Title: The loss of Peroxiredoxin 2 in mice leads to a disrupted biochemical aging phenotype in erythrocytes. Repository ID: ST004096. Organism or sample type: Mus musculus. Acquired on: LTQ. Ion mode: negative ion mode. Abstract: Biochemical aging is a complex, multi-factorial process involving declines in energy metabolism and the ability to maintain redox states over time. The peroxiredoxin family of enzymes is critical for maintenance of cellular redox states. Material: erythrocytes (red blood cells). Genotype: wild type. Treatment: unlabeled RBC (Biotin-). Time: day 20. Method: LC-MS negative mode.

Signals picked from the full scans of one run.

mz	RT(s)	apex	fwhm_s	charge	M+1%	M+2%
530.8	33	2.7e4	2	1	9	6
364.8	33	2.7e4	2	1	16	8
265.0	33	2.3e5	3	1	4	3
132.1	33	4.1e4	3	-	-	-
191.0	34	3.3e4	3	1	8	-
450.9	34	1.6e4	2	-	-	-
185.1	34	7.8e4	3	-	-	-
275.1	34	1.6e4	3	1	12	-
283.0	35	2.0e4	3	-	-	-
362.8	35	1.6e4	3	-	-	-
354.1	36	1.6e4	3	-	-	-
259.1	36	2.4e5	3	1	8	3
454.7	36	1.3e5	3	1	8	5
356.9	36	1.2e5	3	1	8	-
289.1	36	4.0e4	3	-	-	-
171.1	36	3.6e4	4	-	-	-
386.9	36	2.2e4	3	-	-	-
195.0	36	3.1e5	3	-	-	-
292.8	36	1.4e5	3	-	-	-
390.7	36	1.2e5	3	-	-	-
143.0	36	1.2e5	3	-	-	-
488.5	36	7.2e4	2	-	-	-
552.5	36	6.4e4	2	1	10	7
586.5	36	2.4e4	3	-	-	-
650.0	36	2.1e4	3	-	-	-
484.7	36	2.1e4	2	-	-	-
117.1	36	2.0e4	3	-	-	-
130.1	36	1.9e4	3	-	-	-
650.4	37	3.6e4	3	1	9	7
506.0	37	2.0e4	2	1	18	-
708.7	38	8.8e4	2	1	22	16
305.1	38	8.2e4	2	-	-	-
146.1	38	4.8e4	3	-	-	-
133.0	38	2.6e5	2	1	4	-
611.2	38	1.3e5	2	-	-	-
132.1	38	4.8e4	3	-	-	-
207.0	38	2.8e4	2	-	-	-
244.0	38	2.3e4	3	-	-	-
229.9	38	2.1e4	3	-	-	-
302.9	39	3.4e4	3	-	-	-
294.9	39	3.2e4	2	1	17	-
195.9	39	7.3e4	2	1	22	-
462.5	39	5.0e4	2	1	37	-
193.8	39	5.0e4	3	-	-	-
182.0	39	3.7e4	2	-	-	-
515.1	39	3.2e4	2	-	-	-
168.0	39	2.3e4	3	-	-	-
460.4	39	4.7e4	2	-	-	-
515.5	39	3.7e4	3	-	-	-
464.6	39	3.5e4	5	-	-	-
197.9	39	3.4e4	2	-	-	-
513.4	39	2.9e4	3	-	-	-
461.7	39	2.9e4	3	-	-	-
517.4	39	2.9e4	2	-	-	-
141.0	39	2.3e4	2	-	-	-
99.1	40	2.2e5	3	1	5	-
198.9	40	3.1e4	3	-	-	-
201.0	40	2.7e4	2	-	-	-
119.0	40	1.3e5	2	-	-	-
214.9	40	5.2e4	1	-	-	-
396.5	40	3.8e4	2	-	-	-
410.6	40	2.7e4	2	-	-	-
109.0	40	2.2e4	3	-	-	-
177.0	40	2.1e4	1	-	-	-
111.1	40	1.9e4	1	-	-	-
159.0	40	1.6e4	5	-	-	-
344.6	41	6.2e4	5	1	24	-
633.3	41	5.2e4	2	-	-	-
649.2	41	4.8e4	2	1	54	-
219.0	41	4.2e4	5	-	-	-
203.0	41	3.8e4	2	-	-	-
334.6	41	3.5e4	1	-	-	-
612.3	41	3.1e4	3	-	-	-
412.6	41	3.0e4	2	-	-	-
127.1	41	2.9e4	3	-	-	-
346.7	41	2.7e4	2	-	-	-
581.6	41	2.7e4	3	-	-	-
480.6	41	2.6e4	2	-	-	-
340.6	41	2.5e4	2	-	-	-
518.6	41	2.4e4	5	-	-	-
599.6	41	2.4e4	3	-	-	-
672.0	41	2.4e4	3	-	-	-
646.1	41	2.4e4	3	-	-	-
533.6	41	2.4e4	3	-	-	-
580.6	41	2.3e4	3	-	-	-
541.5	41	2.3e4	3	-	-	-
440.6	41	2.2e4	2	-	-	-
598.5	41	2.1e4	2	-	-	-
477.6	41	2.1e4	3	-	-	-
614.5	41	2.1e4	3	-	-	-
454.7	41	2.0e4	5	-	-	-
640.5	41	2.0e4	2	-	-	-
446.7	41	2.0e4	5	-	-	-
528.4	41	1.9e4	2	-	-	-
221.0	41	1.9e4	4	-	-	-
204.9	41	1.9e4	1	-	-	-
576.5	41	1.9e4	4	-	-	-
320.7	41	1.9e4	3	-	-	-
542.5	41	1.9e4	3	-	-	-
398.6	41	1.7e4	4	-	-	-
538.7	41	1.7e4	4	-	-	-
675.3	41	1.7e4	2	-	-	-
627.5	41	1.7e4	5	-	-	-
521.9	41	1.7e4	4	-	-	-
436.6	41	1.7e4	3	-	-	-
402.1	41	1.6e4	3	-	-	-
145.0	41	4.9e5	5	-	-	-
244.8	41	2.2e5	2	-	-	-
228.8	41	1.7e5	3	1	16	-
305.2	41	1.4e5	2	1	32	-
125.1	41	9.9e4	2	-	-	-
366.6	41	9.5e4	2	-	-	-
260.9	41	8.7e4	2	-	-	-
266.8	41	7.7e4	2	-	-	-
450.5	41	7.2e4	2	-	-	-
350.6	41	7.0e4	2	1	17	24
129.1	41	6.0e4	4	-	-	-
250.8	41	5.6e4	3	-	-	-
388.6	41	5.5e4	2	-	-	-
472.5	41	4.8e4	2	-	-	-
549.9	41	4.2e4	3	-	-	-
382.6	41	4.2e4	3	-	-	-
282.8	41	4.0e4	2	-	-	-
469.7	41	3.8e4	5	-	-	-
466.5	41	3.8e4	2	-	-	-
488.6	41	3.6e4	2	1	46	-
634.3	41	3.6e4	3	-	-	-
484.6	41	3.6e4	3	-	-	-
467.5	41	3.4e4	3	-	-	-
500.7	41	3.4e4	2	-	-	-
434.5	41	3.4e4	2	1	41	-
428.6	41	3.3e4	3	-	-	-
360.7	41	3.3e4	2	-	-	-
312.6	41	3.2e4	2	-	-	-
552.7	41	3.1e4	4	-	-	-
572.5	41	3.1e4	2	1	57	-
550.5	41	3.1e4	3	-	-	-
551.8	41	3.1e4	2	-	-	-
456.7	41	3.0e4	5	-	-	-
540.6	41	3.0e4	5	-	-	-
656.1	41	2.9e4	3	-	-	-
448.8	41	2.9e4	2	1	46	-
698.9	41	2.9e4	4	-	-	-
644.4	41	2.9e4	1	1	58	-
534.5	41	2.9e4	2	-	-	-
328.1	41	2.9e4	4	-	-	-
404.7	41	2.8e4	3	-	-	-
647.0	41	2.8e4	3	1	67	-
344.0	41	2.8e4	3	-	-	-
482.5	41	2.7e4	2	-	-	-
516.7	41	2.7e4	5	-	-	-
427.7	41	2.7e4	2	-	-	-
567.8	41	2.6e4	4	-	-	-
624.4	41	2.6e4	2	-	-	-
700.4	41	2.6e4	3	-	-	-
246.9	41	2.5e4	5	-	-	-
433.8	41	2.5e4	2	-	-	-
584.8	41	2.5e4	2	-	-	-
432.8	41	2.4e4	5	-	-	-
653.5	41	2.4e4	4	1	43	-
256.8	41	2.4e4	2	-	-	-
532.7	41	2.4e4	2	-	-	-
709.0	41	2.4e4	2	-	-	-
661.5	41	2.3e4	2	-	-	-
474.7	41	2.3e4	4	-	-	-
690.4	41	2.3e4	4	-	-	-
676.1	41	2.2e4	2	1	69	-
662.5	41	2.2e4	4	-	-	-
615.7	41	2.2e4	4	-	-	-
447.8	41	2.2e4	2	-	-	-
531.6	41	2.2e4	3	-	-	-
492.6	41	2.2e4	2	-	-	-
620.6	41	2.1e4	2	-	-	-
643.3	41	2.1e4	1	-	-	-
589.4	41	2.1e4	4	-	-	-
411.7	41	2.1e4	2	-	-	-
458.6	41	2.1e4	3	-	-	-
502.7	41	2.1e4	3	-	-	-
686.3	41	2.1e4	4	-	-	-
694.7	41	2.0e4	3	-	-	-
273.0	41	2.0e4	5	-	-	-
457.8	41	2.0e4	3	-	-	-
683.4	41	2.0e4	4	-	-	-
530.4	41	2.0e4	3	-	-	-
678.1	41	2.0e4	5	-	-	-
486.5	41	2.0e4	3	-	-	-
571.6	41	2.0e4	3	-	-	-
408.7	41	2.0e4	2	-	-	-
384.6	41	2.0e4	4	-	-	-
586.1	41	2.0e4	5	-	-	-
642.0	41	1.9e4	3	-	-	-
660.4	41	1.9e4	4	-	-	-
403.9	41	1.9e4	5	-	-	-
487.8	41	1.9e4	4	-	-	-
603.8	41	1.9e4	6	-	-	-
604.9	41	1.9e4	3	-	-	-
520.4	41	1.8e4	4	-	-	-
420.6	41	1.8e4	2	-	-	-
431.7	41	1.8e4	3	-	-	-
459.6	41	1.8e4	3	-	-	-
